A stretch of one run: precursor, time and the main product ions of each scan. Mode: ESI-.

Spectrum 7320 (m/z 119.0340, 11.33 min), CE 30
Product m/z    norm. int.
56.963         512
58.903         612
63.956         570
72.008         702
94.029         1000
106.104        660
112.122        611

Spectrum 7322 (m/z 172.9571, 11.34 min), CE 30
Product m/z    norm. int.
76.969         11
78.958         10
154.946        1000
172.957        137

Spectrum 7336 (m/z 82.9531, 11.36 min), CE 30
Product m/z    norm. int.
66.958         36
82.953         1000

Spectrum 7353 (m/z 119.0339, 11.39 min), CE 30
Product m/z    norm. int.
65.234         720
71.820         754
72.822         724
87.976         737
94.029         1000
103.622        868
107.290        790

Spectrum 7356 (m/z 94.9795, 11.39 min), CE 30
Product m/z    norm. int.
76.969         1000
94.980         296

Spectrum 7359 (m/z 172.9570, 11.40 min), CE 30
Product m/z    norm. int.
76.969         11
154.822        11
154.946        1000
155.946        10
172.957        138

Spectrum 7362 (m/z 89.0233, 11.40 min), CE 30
Product m/z    norm. int.
60.992         13
71.013         19
87.008         11
89.023         1000

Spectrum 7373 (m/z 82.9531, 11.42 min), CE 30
Product m/z    norm. int.
66.958         36
81.033         12
82.953         1000

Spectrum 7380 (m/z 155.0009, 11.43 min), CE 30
Product m/z    norm. int.
58.983         12
59.013         1000
136.936        21

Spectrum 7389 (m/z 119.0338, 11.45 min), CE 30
Product m/z    norm. int.
58.996         698
62.635         708
68.723         716
82.380         671
85.627         777
89.279         644
94.029         1000
111.810        793

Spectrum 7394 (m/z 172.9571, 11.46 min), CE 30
Product m/z    norm. int.
76.969         10
154.822        12
154.946        1000
172.957        133

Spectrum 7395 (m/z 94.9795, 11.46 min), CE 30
Product m/z    norm. int.
76.925         16
76.969         1000
94.980         299

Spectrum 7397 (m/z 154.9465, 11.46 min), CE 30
Product m/z    norm. int.
59.013         1000
136.936        20
154.946        221

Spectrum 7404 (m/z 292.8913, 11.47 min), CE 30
Product m/z    norm. int.
232.924        206
274.881        1000
292.891        251

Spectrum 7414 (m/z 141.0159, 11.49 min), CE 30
Product m/z    norm. int.
59.013         1000
66.032         37
77.927         44
86.875         44

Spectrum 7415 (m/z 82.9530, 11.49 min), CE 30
Product m/z    norm. int.
66.958         34
82.953         1000

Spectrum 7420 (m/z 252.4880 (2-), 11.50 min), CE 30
Product m/z    norm. int.
78.958         929
96.959         285
96.969         271
134.046        1000
158.915        268
192.990        129
211.001        234
234.913        138
290.967        290
346.055        174

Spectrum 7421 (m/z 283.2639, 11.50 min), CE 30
Product m/z    norm. int.
78.958         29
154.061        5
168.027        5
201.025        7
283.264        1000

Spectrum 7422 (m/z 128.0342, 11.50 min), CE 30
Product m/z    norm. int.
71.037         10
82.029         18
128.034        1000

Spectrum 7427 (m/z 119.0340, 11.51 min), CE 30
Product m/z    norm. int.
50.148         782
53.220         757
69.902         829
81.144         862
88.496         782
94.029         1000

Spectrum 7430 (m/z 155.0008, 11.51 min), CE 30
Product m/z    norm. int.
58.983         22
59.013         1000
59.041         13
136.936        30

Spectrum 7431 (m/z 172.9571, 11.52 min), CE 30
Product m/z    norm. int.
76.969         12
136.936        10
154.822        11
154.946        1000
155.946        10
172.957        137

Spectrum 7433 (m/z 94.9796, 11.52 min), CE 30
Product m/z    norm. int.
76.925         17
76.969         1000
94.980         292

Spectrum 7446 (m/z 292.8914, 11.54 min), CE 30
Product m/z    norm. int.
232.924        198
274.881        1000
292.891        240

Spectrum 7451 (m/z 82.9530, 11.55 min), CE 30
Product m/z    norm. int.
66.958         36
82.953         1000

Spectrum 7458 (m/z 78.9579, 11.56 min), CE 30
Product m/z    norm. int.
78.913         12
78.918         12
78.958         1000
79.002         7

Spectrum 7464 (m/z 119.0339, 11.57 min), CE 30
Product m/z    norm. int.
50.993         80
78.958         1000
79.956         108
108.344        91

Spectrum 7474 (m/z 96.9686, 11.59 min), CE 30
Product m/z    norm. int.
78.958         1000
96.969         248

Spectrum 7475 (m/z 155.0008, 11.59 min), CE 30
Product m/z    norm. int.
58.983         10
59.013         1000
78.958         86
96.969         11
136.936        22

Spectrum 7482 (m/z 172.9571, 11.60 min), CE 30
Product m/z    norm. int.
76.969         12
154.946        1000
155.946        10
172.957        133

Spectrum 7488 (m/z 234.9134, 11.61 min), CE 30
Product m/z    norm. int.
78.958         214
216.902        170
234.913        1000

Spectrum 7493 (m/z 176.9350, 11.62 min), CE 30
Product m/z    norm. int.
78.913         13
78.958         1000
80.962         41
158.924        266
176.935        459

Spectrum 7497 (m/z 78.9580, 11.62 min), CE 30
Product m/z    norm. int.
78.913         13
78.958         1000
79.005         7

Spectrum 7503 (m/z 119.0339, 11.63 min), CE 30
Product m/z    norm. int.
59.013         1000
59.148         391
66.662         350
67.670         366
82.723         386
96.539         386
96.556         382
103.426        416
109.774        425
110.487        375

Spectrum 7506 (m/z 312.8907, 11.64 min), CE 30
Product m/z    norm. int.
78.958         94
276.870        383
294.880        1000

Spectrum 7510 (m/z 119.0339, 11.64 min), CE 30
Product m/z    norm. int.
51.723         766
55.812         900
79.956         1000
90.407         967

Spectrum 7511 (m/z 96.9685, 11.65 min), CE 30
Product m/z    norm. int.
78.912         10
78.958         1000
96.969         260

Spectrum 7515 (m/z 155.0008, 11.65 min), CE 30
Product m/z    norm. int.
58.983         18
59.013         1000
78.958         14
136.936        14

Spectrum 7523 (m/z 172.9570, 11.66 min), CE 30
Product m/z    norm. int.
76.969         12
154.822        11
154.946        1000
155.946        12
172.957        131

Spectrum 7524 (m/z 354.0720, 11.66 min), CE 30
Product m/z    norm. int.
78.958         135
96.907         11
96.969         1000
242.079        21

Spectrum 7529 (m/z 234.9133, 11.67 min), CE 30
Product m/z    norm. int.
78.958         197
216.902        172
234.913        1000

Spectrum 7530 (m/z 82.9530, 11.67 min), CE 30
Product m/z    norm. int.
66.958         36
82.953         1000

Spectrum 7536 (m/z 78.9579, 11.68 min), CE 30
Product m/z    norm. int.
78.913         10
78.958         1000

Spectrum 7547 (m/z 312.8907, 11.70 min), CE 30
Product m/z    norm. int.
78.958         90
276.870        374
294.880        1000

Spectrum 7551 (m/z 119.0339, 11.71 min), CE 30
Product m/z    norm. int.
52.291         923
54.551         981
56.888         924
68.132         791
79.346         856
79.582         857
79.956         1000
85.191         961
106.829        859

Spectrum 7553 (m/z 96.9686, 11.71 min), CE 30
Product m/z    norm. int.
78.913         14
78.958         1000
96.969         225

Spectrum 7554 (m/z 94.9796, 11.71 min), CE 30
Product m/z    norm. int.
76.969         1000
79.956         16
94.980         361

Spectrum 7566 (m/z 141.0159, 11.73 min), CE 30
Product m/z    norm. int.
59.013         1000
85.874         57
86.452         47
92.145         58
118.745        46
120.052        48
125.338        55

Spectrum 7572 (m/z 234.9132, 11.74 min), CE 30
Product m/z    norm. int.
78.958         198
216.902        167
234.913        1000

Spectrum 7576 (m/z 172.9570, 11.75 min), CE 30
Product m/z    norm. int.
76.969         13
154.946        1000
172.957        134

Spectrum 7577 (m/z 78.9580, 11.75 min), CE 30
Product m/z    norm. int.
78.913         17
78.918         6
78.958         1000
79.002         8
79.005         7

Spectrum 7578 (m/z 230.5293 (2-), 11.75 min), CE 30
Product m/z    norm. int.
71.013         54
78.958         1000
115.003        152
134.046        146
172.523        187
206.068        458
208.534        61
266.089        88
346.055        62
382.100        105

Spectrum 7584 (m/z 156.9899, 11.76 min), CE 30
Product m/z    norm. int.
58.983         11
59.013         1000
61.017         10

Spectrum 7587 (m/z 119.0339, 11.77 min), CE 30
Product m/z    norm. int.
52.688         767
53.261         958
58.770         922
69.753         861
79.516         1000
99.399         916
100.078        904

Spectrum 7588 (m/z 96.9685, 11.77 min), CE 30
Product m/z    norm. int.
78.913         12
78.958         1000
96.969         258

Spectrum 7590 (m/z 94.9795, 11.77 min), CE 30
Product m/z    norm. int.
76.925         11
76.969         1000
94.980         318

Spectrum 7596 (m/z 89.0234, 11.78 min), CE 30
Product m/z    norm. int.
60.992         10
71.013         16
79.026         9
87.008         16
89.023         1000

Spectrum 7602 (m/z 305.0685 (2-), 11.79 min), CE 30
Product m/z    norm. int.
74.024         249
99.055         103
128.034        828
143.045        1000
146.045        96
160.006        122
179.045        329
210.088        328
254.078        354
272.089        644

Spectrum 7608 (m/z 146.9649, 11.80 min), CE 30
Product m/z    norm. int.
61.987         1000
83.513         39
92.204         35
106.457        39
107.165        29
110.609        33
113.688        31
116.277        29
121.352        33

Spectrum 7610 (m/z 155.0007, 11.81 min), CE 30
Product m/z    norm. int.
58.983         21
59.013         1000
59.041         12
136.936        29

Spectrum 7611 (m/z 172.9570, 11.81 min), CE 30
Product m/z    norm. int.
76.969         12
154.822        11
154.946        1000
172.957        136

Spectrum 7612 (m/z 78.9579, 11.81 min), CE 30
Product m/z    norm. int.
78.913         6
78.958         1000

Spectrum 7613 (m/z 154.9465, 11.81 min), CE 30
Product m/z    norm. int.
59.013         1000
136.936        22
154.946        312

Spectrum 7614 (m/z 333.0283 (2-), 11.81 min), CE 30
Product m/z    norm. int.
105.996        75
128.034        726
143.045        152
175.017        167
179.045        98
188.963        88
216.969        187
232.953        1000
264.925        235
304.060        120

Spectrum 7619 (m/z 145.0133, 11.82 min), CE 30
Product m/z    norm. int.
54.031         332
64.061         347
83.049         564
101.060        615
101.071        983
127.050        1000
132.997        310

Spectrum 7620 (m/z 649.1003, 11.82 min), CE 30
Product m/z    norm. int.
128.034        53
143.045        35
183.017        41
235.012        52
252.039        291
266.055        52
310.045        341
342.016        1000
344.032        808
376.004        45

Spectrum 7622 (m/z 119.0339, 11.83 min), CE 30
Product m/z    norm. int.
56.525         940
70.685         990
115.007        892
116.049        1000

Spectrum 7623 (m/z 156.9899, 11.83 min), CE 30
Product m/z    norm. int.
58.983         18
59.013         1000

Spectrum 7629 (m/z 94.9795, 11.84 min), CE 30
Product m/z    norm. int.
76.925         15
76.969         1000
94.980         332

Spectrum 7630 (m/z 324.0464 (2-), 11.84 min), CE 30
Product m/z    norm. int.
74.024         191
128.034        693
143.045        674
179.045        283
183.017        199
210.088        225
252.039        927
310.045        361
342.016        1000
344.032        360

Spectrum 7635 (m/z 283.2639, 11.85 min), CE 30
Product m/z    norm. int.
282.955        7
283.264        1000

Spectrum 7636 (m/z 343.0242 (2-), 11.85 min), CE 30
Product m/z    norm. int.
128.034        220
179.045        99
183.017        290
223.012        89
235.012        188
237.028        89
252.039        1000
254.055        100
266.055        225
310.044        466

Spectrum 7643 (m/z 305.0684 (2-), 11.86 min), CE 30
Product m/z    norm. int.
74.024         266
99.055         105
128.034        801
143.045        1000
160.006        112
169.061        99
179.045        316
210.088        351
254.078        308
272.089        660

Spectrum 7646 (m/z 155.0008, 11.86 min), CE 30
Product m/z    norm. int.
58.983         19
59.013         1000
59.041         10
136.936        11

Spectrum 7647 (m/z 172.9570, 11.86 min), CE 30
Product m/z    norm. int.
76.969         11
154.946        1000
172.957        133

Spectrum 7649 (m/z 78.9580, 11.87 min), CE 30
Product m/z    norm. int.
78.913         16
78.958         1000
79.002         9
79.005         6

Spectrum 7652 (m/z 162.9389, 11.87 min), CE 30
Product m/z    norm. int.
61.956         12
61.987         1000

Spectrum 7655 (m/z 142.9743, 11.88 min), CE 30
Product m/z    norm. int.
59.013         1000
116.024        685
137.044        312

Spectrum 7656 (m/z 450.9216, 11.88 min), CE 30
Product m/z    norm. int.
58.983         14
59.013         1000
156.990        974
172.957        13
194.939        22
254.906        38
370.868        20

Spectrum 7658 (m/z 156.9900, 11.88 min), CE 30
Product m/z    norm. int.
58.983         15
59.013         1000

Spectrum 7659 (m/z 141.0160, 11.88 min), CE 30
Product m/z    norm. int.
52.365         49
59.013         1000
70.875         54
82.033         59
88.362         63
92.802         55
104.223        52
128.312        65
133.403        59

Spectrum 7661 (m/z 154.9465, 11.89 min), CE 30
Product m/z    norm. int.
58.983         14
59.013         1000
154.947        139

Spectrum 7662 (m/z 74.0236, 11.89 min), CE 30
Product m/z    norm. int.
74.002         44
74.024         1000

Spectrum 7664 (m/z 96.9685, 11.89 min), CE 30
Product m/z    norm. int.
78.913         12
78.958         1000
96.969         251

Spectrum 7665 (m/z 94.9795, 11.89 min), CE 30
Product m/z    norm. int.
76.969         1000
94.980         384

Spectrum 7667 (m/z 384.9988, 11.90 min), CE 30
Product m/z    norm. int.
150.991        97
156.077        815
170.093        82
194.033        846
199.119        108
237.076        1000
263.055        135
281.066        93
304.010        74
321.037        200

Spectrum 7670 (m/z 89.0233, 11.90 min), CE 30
Product m/z    norm. int.
57.973         7
71.013         27
87.008         11
89.023         1000

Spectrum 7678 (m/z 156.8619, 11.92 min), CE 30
Product m/z    norm. int.
59.013         1000

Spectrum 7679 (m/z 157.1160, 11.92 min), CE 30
Product m/z    norm. int.
58.983         16
59.013         1000

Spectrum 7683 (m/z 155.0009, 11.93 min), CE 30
Product m/z    norm. int.
58.983         12
59.013         1000
136.936        11

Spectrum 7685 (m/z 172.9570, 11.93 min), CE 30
Product m/z    norm. int.
76.969         11
154.947        1000
172.957        142

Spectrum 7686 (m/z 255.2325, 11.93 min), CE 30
Product m/z    norm. int.
59.013         1000
156.990        99
255.233        681

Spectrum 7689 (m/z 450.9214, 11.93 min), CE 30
Product m/z    norm. int.
58.983         16
59.013         1000
156.990        983

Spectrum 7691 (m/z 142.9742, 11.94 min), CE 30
Product m/z    norm. int.
59.013         1000
68.024         305
139.933        387

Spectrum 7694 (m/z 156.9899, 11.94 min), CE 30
Product m/z    norm. int.
58.983         29
59.013         1000
59.041         16

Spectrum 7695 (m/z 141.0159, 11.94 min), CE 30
Product m/z    norm. int.
55.992         46
59.013         1000
74.943         54
80.007         47

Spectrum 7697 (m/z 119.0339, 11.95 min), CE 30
Product m/z    norm. int.
50.014         667
59.013         1000
82.084         866

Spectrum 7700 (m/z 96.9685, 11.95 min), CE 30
Product m/z    norm. int.
78.913         24
78.958         1000
79.002         14
96.969         236

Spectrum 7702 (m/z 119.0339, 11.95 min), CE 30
Product m/z    norm. int.
51.678         772
64.929         794
68.784         1000
72.375         858
83.792         820
116.732        956

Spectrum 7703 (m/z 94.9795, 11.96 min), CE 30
Product m/z    norm. int.
76.969         1000
94.980         412

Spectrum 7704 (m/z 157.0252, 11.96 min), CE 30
Product m/z    norm. int.
58.983         14
59.013         1000

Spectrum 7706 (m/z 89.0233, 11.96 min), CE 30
Product m/z    norm. int.
59.044         9
64.894         8
71.013         24
75.873         8
87.008         22
89.023         1000

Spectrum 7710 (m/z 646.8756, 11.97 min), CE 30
Product m/z    norm. int.
59.013         384
156.990        1000
254.968        11
352.861        14

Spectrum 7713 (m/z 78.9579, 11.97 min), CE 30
Product m/z    norm. int.
78.912         12
78.958         1000
79.002         12

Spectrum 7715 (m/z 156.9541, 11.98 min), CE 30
Product m/z    norm. int.
58.983         17
59.013         1000
59.041         10

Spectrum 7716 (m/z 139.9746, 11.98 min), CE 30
Product m/z    norm. int.
52.467         18
55.057         16
59.013         1000
67.511         17
79.233         18
95.933         19
101.281        20
107.283        17
132.397        20

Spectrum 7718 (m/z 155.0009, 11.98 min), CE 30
Product m/z    norm. int.
58.983         23
59.013         1000
59.041         12
136.936        10

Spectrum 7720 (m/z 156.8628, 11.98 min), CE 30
Product m/z    norm. int.
59.013         1000

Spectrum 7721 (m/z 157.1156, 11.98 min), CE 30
Product m/z    norm. int.
59.013         1000

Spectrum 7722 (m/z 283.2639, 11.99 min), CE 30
Product m/z    norm. int.
283.264        1000

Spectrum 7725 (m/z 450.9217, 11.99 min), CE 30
Product m/z    norm. int.
58.984         14
59.013         1000
156.990        980

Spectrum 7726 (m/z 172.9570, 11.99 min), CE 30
Product m/z    norm. int.
76.969         11
154.946        1000
155.946        11
172.957        142

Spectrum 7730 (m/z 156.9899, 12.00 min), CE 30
Product m/z    norm. int.
58.983         20
59.013         1000
59.041         11

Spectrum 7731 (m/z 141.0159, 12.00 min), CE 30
Product m/z    norm. int.
51.677         50
59.013         1000
59.483         47
73.429         72
76.831         48
77.240         53
79.496         46
95.696         46
97.531         55
126.271        47

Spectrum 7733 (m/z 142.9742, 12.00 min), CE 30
Product m/z    norm. int.
59.013         1000
61.017         468

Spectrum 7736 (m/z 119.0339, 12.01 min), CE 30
Product m/z    norm. int.
51.672         502
56.554         502
59.013         1000
75.490         616
78.146         594
81.441         604
86.638         549
95.701         521
109.817        570
117.021        556

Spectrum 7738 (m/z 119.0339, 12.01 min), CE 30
Product m/z    norm. int.
71.423         816
83.883         794
95.703         1000
97.041         778
97.149         842
98.152         858
105.657        743

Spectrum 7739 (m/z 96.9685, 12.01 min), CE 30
Product m/z    norm. int.
78.913         12
78.958         1000
96.969         261

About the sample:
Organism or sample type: Mus musculus
MS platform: Thermo Q Exactive HF-X Orbitrap
Material: Liver
Extract: acetonitrile/methanol/water 4/4/2
Treatment: fasting 18 h
Method: HILIC negative mode
Genotype: hepatic Pptc7 knockout
Sample: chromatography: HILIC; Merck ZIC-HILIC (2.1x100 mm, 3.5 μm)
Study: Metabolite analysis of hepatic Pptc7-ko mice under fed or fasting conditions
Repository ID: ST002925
